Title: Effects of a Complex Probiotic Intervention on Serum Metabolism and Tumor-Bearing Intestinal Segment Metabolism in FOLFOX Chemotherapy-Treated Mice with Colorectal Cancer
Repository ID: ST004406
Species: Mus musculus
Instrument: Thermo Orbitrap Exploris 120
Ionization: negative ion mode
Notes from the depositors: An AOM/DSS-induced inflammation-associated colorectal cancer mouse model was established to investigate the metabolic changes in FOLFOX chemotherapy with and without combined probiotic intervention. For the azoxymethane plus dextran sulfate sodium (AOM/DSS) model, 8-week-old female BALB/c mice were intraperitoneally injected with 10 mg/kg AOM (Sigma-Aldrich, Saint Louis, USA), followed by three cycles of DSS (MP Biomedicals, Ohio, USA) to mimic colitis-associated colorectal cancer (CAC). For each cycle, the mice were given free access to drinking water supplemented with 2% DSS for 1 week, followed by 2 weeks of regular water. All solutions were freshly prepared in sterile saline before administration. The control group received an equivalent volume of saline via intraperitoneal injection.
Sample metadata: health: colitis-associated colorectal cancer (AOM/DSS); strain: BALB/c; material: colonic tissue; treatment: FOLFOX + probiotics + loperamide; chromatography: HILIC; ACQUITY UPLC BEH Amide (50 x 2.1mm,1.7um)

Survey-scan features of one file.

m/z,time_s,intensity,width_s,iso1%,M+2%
293.996,265,1.7e5,10,-,-
578.988,265,1.7e5,3,-,-
160.961,265,1.7e5,8,-,-
460.984,265,1.6e5,10,-,-
839.017,265,1.5e5,3,-,-
439.003,265,1.5e5,8,-,-
415.003,266,1.4e6,4,-,-
287.952,266,1.1e6,29,-,-
639.009,266,7.5e5,3,15,-
557.006,266,6.7e5,3,13,-
366.926,266,6.1e5,18,17,10
336.999,266,5.9e5,5,-,-
313.003,266,5.2e5,30,-,-
289.948,266,5.2e5,29,-,-
779.079,266,4.7e5,3,-,-
314.975,266,4.5e5,3,-,-
184.985,266,4.2e5,19,-,-
801.061,266,4.1e5,3,-,-
685.108,266,3.4e5,4,25,-
549.061,266,3.2e5,5,14,-
660.991,266,3.1e5,4,-,-
429.019,266,3.1e5,4,-,-
654.982,266,3.0e5,3,-,-
290.944,266,2.7e5,29,-,-
518.066,266,2.5e5,4,-,-
676.964,266,2.4e5,4,-,-
312.854,266,2.4e5,6,-,-
359.973,266,2.2e5,8,-,-
489.040,266,2.2e5,5,-,-
254.899,266,2.0e5,9,-,-
579.018,266,1.9e5,3,-,-
445.011,266,1.8e5,6,-,-
451.048,266,1.8e5,4,-,-
817.034,266,1.7e5,3,-,-
399.008,266,1.6e5,4,-,-
310.956,266,1.6e5,5,-,-
347.001,266,1.4e5,9,-,-
312.007,266,1.3e5,35,-,-
378.980,266,1.4e6,6,9,-
366.982,266,5.7e5,2,-,-
394.954,266,5.6e5,5,-,-
358.946,266,5.1e5,6,18,-
416.964,266,4.2e5,8,13,-
662.155,266,2.7e5,5,30,-
617.027,266,2.1e5,4,-,-
736.984,266,2.1e5,4,-,-
242.990,266,1.8e5,6,-,-
758.966,266,1.5e5,3,-,-
400.962,266,1.3e5,5,-,-
774.940,266,1.3e5,4,-,-
476.957,267,7.6e5,7,9,-
498.939,267,2.4e5,6,-,-
514.913,267,1.5e5,6,-,-
612.888,267,1.5e5,4,-,-
582.116,268,1.1e6,2,21,-
492.931,268,2.7e5,6,-,-
574.933,268,2.6e5,8,-,-
596.915,268,1.4e5,5,-,-
422.022,268,1.7e5,6,-,-
400.040,269,3.8e5,6,-,-
520.000,269,2.1e5,6,-,-
617.975,269,1.5e5,6,-,-
256.969,270,4.0e5,3,-,-
387.116,270,3.2e5,6,19,-
212.980,270,2.8e5,3,-,-
275.016,270,2.4e5,4,-,-
400.988,270,2.3e5,6,-,-
224.989,270,1.3e5,7,-,-
357.946,270,6.5e5,8,-,-
222.014,270,3.0e5,8,-,-
523.056,270,2.2e5,14,19,-
281.030,270,2.1e5,6,-,-
303.012,270,1.7e5,6,-,-
595.993,270,1.4e5,6,-,-
395.902,270,1.4e5,8,-,-
308.977,270,1.3e5,3,-,-
237.988,271,1.4e6,8,2,-
259.970,271,7.8e5,8,-,-
275.944,271,3.0e5,8,-,-
454.975,271,2.9e5,9,-,-
373.921,271,2.3e5,8,-,-
379.929,271,2.2e5,7,-,-
498.966,271,1.6e5,6,-,-
219.977,271,1.6e5,8,-,-
252.951,271,1.5e5,10,-,-
574.960,271,1.4e5,6,-,-
297.954,271,1.4e5,8,-,-
455.924,272,3.4e5,8,-,-
335.965,272,2.2e5,8,-,-
477.906,272,1.8e5,8,-,-
575.883,272,1.7e5,8,-,-
553.901,272,1.6e5,7,-,-
694.921,272,1.6e5,6,-,-
471.898,272,1.6e5,7,-,-
596.942,272,1.5e5,6,-,-
433.941,272,1.5e5,8,-,-
493.880,272,1.3e5,7,-,-
400.027,272,4.5e5,2,-,-
209.029,272,4.3e5,49,-,-
651.876,272,1.4e5,8,-,-
554.121,273,1.9e5,3,-,-
829.078,273,1.8e5,3,-,-
305.068,274,1.1e6,4,26,-
709.119,274,1.1e6,4,25,13
633.125,274,4.2e5,4,28,-
731.101,274,2.9e5,3,30,-
807.096,274,1.9e5,3,-,-
667.062,274,1.7e5,4,35,63
649.098,274,1.6e5,3,-,-
531.918,274,1.5e5,7,-,-
165.040,274,3.2e5,51,-,-
291.082,275,1.9e5,26,-,-
617.006,276,1.3e5,7,-,-
519.030,277,2.5e5,7,-,-
421.053,277,2.0e5,7,-,-
323.077,277,1.8e5,6,-,-
541.012,277,1.4e5,6,-,-
168.042,278,1.3e6,7,5,-
659.053,278,2.9e5,6,15,-
463.100,278,2.7e5,5,-,-
513.944,278,2.1e5,9,-,-
425.144,278,1.4e5,7,-,-
90.992,278,1.3e5,71,-,-
475.988,279,1.1e6,8,8,4
378.011,279,8.4e5,9,7,-
399.993,279,4.6e5,9,-,-
561.077,279,3.8e5,6,14,-
693.923,279,2.2e5,9,-,-
519.953,279,1.7e5,10,-,-
681.036,279,1.6e5,6,-,-
545.103,279,1.4e5,6,-,-
481.997,279,1.3e5,11,-,-
245.053,279,1.3e5,8,-,-
111.008,279,7.7e5,46,6,-
497.971,279,5.2e5,9,-,-
573.964,279,4.5e5,8,-,-
362.037,279,2.4e5,8,-,-
415.967,279,1.9e5,9,-,-
757.030,279,1.8e5,6,-,-
583.059,279,1.7e5,6,-,-
671.941,279,1.5e5,7,-,-
186.964,280,1.4e6,24,-,-
595.947,280,3.8e5,9,-,-
292.922,281,1.2e6,17,-,-
611.920,281,1.7e5,9,-,-
158.925,281,2.8e5,21,-,-
617.929,281,1.3e5,10,-,-
512.821,281,1.3e5,11,-,-
338.987,282,1.8e5,13,-,-
197.894,282,1.7e5,22,-,-
510.860,282,1.3e5,15,-,-
216.928,283,1.2e6,44,-,-
428.856,283,3.0e5,19,-,-
454.837,283,2.0e5,27,-,-
412.882,283,6.4e5,20,-,-
198.917,283,4.9e5,44,-,-
330.879,283,4.1e5,30,-,-
434.864,283,3.3e5,30,-,-
450.838,283,2.7e5,29,-,-
314.904,284,1.2e6,37,-,-
236.902,284,8.7e5,16,-,-
334.878,284,5.4e5,18,-,-
232.902,284,3.7e5,44,-,-
532.841,284,2.3e5,11,-,-
548.814,284,1.8e5,22,-,-
174.937,284,1.8e5,11,-,-
208.946,284,1.2e5,41,-,-
336.886,285,4.6e5,34,-,-
314.879,285,4.3e5,10,-,-
352.860,285,3.5e5,33,-,-
274.871,285,3.1e5,10,-,-
191.010,285,1.5e5,23,-,-
472.820,285,1.5e5,30,-,-
625.185,285,1.9e5,3,-,-
191.030,285,1.8e5,43,-,-
228.920,287,1.3e6,25,-,-
343.993,287,3.3e5,9,13,-
467.034,288,3.7e5,9,-,-
271.080,288,3.5e5,13,-,-
391.039,288,3.4e5,13,-,-
489.017,288,2.6e5,9,-,-
156.936,288,2.2e5,33,-,-
586.993,288,1.7e5,9,-,-
309.036,288,1.5e5,15,-,-
369.058,288,1.5e5,9,-,-
565.010,288,1.5e5,8,-,-
270.938,289,1.4e6,64,-,-
293.062,289,4.4e5,15,-,-
159.965,289,3.6e5,46,-,-
269.942,289,3.5e5,64,-,-
255.106,289,3.1e5,18,-,-
191.007,289,1.7e5,47,-,-
271.938,289,1.5e5,33,-,-
131.082,289,1.3e5,11,-,-
413.021,289,1.3e5,16,-,-
145.098,291,6.5e5,12,5,-
274.989,291,2.4e5,27,-,-
265.056,292,2.1e5,11,-,-
323.145,293,2.0e5,6,-,-
421.122,293,1.3e5,5,-,-
116.982,295,2.5e5,38,-,-
118.998,296,4.9e5,34,-,-
356.860,297,2.2e5,32,-,-
294.992,301,9.6e5,29,-,-
293.996,304,2.4e5,31,-,-
308.854,305,1.8e5,22,-,-
456.846,306,1.4e5,32,-,-
385.004,306,1.3e5,19,-,-
306.856,306,2.7e5,21,-,-
352.848,307,1.3e5,17,-,-
372.969,308,1.3e6,21,15,-
312.854,308,4.8e5,21,-,-
348.915,308,3.9e5,32,-,-
192.911,308,3.4e5,22,-,-
310.854,308,3.2e5,22,-,-
371.973,308,3.2e5,21,-,-
309.855,308,3.0e5,22,-,-
260.975,308,1.8e5,39,-,-
396.854,308,1.5e5,21,-,-
284.918,308,1.5e5,20,-,-
256.918,308,1.5e5,37,-,-
262.952,309,1.4e6,26,-,-
287.952,309,1.4e6,34,-,-
234.913,309,1.1e6,19,-,-
195.905,309,1.1e6,21,8,3
116.928,309,5.8e5,34,-,-
273.882,309,5.2e5,20,-,-
312.890,309,4.7e5,16,16,-
298.931,309,3.6e5,38,-,-
290.945,309,3.5e5,34,-,-
274.880,309,2.3e5,17,-,-
390.831,309,2.2e5,13,19,45
450.947,309,2.2e5,19,27,-
311.855,309,2.1e5,21,-,-
314.857,309,1.8e5,20,-,-
240.870,309,1.7e5,25,-,-
384.833,309,1.3e5,11,-,-
252.923,310,9.0e5,18,-,-
82.954,310,6.7e5,36,-,-
289.948,310,6.5e5,34,-,-
350.859,310,5.0e5,16,26,-
444.903,310,3.7e5,12,25,15
246.949,310,3.6e5,36,-,-
196.903,310,3.2e5,22,-,-
276.894,310,2.4e5,33,-,-
84.951,310,2.2e5,39,-,-
418.903,310,1.9e5,33,24,-
388.831,310,1.7e5,11,-,-
176.895,310,1.5e5,20,-,-
294.905,310,1.4e5,24,-,-
270.888,310,1.4e5,15,-,-
260.909,310,1.3e5,21,-,-
366.926,310,1.5e6,22,19,8
340.929,310,9.6e5,23,19,12
178.972,310,7.9e5,54,-,-
365.929,310,3.7e5,22,-,-
330.900,310,3.3e5,16,17,-
390.980,310,2.2e5,24,20,-
499.148,310,1.4e5,22,-,-
181.947,311,3.7e5,40,-,-
200.943,311,2.2e5,23,-,-
263.951,311,1.5e5,25,-,-
387.832,311,1.5e5,13,-,-
166.983,312,6.0e5,35,-,-
227.004,312,2.6e5,35,-,-
282.957,312,2.4e5,24,-,-
254.882,312,2.0e5,9,-,-
272.893,312,1.5e5,14,-,-
380.933,312,1.3e5,26,-,-
173.965,313,1.9e5,34,-,-
232.978,313,2.3e5,21,-,-
301.905,313,1.4e5,33,-,-
172.957,314,1.3e6,23,-,-
247.989,314,3.3e5,37,-,-
154.947,315,8.7e5,23,-,-
236.952,317,3.1e5,30,15,-
237.950,317,1.7e5,21,-,-
173.957,317,1.4e5,22,-,-
254.959,317,1.3e5,71,-,-
232.924,318,3.2e5,24,-,-
196.994,318,1.9e5,23,-,-
278.000,318,1.5e5,23,-,-
283.028,318,1.4e5,39,-,-
313.930,319,7.4e5,19,-,-
314.928,320,1.9e5,26,-,-
223.019,321,1.8e5,25,-,-
336.898,322,3.5e5,27,-,-
258.921,323,1.9e5,35,-,-
276.931,326,6.3e5,34,-,-
275.934,327,1.5e5,36,-,-
278.928,329,1.7e5,37,-,-
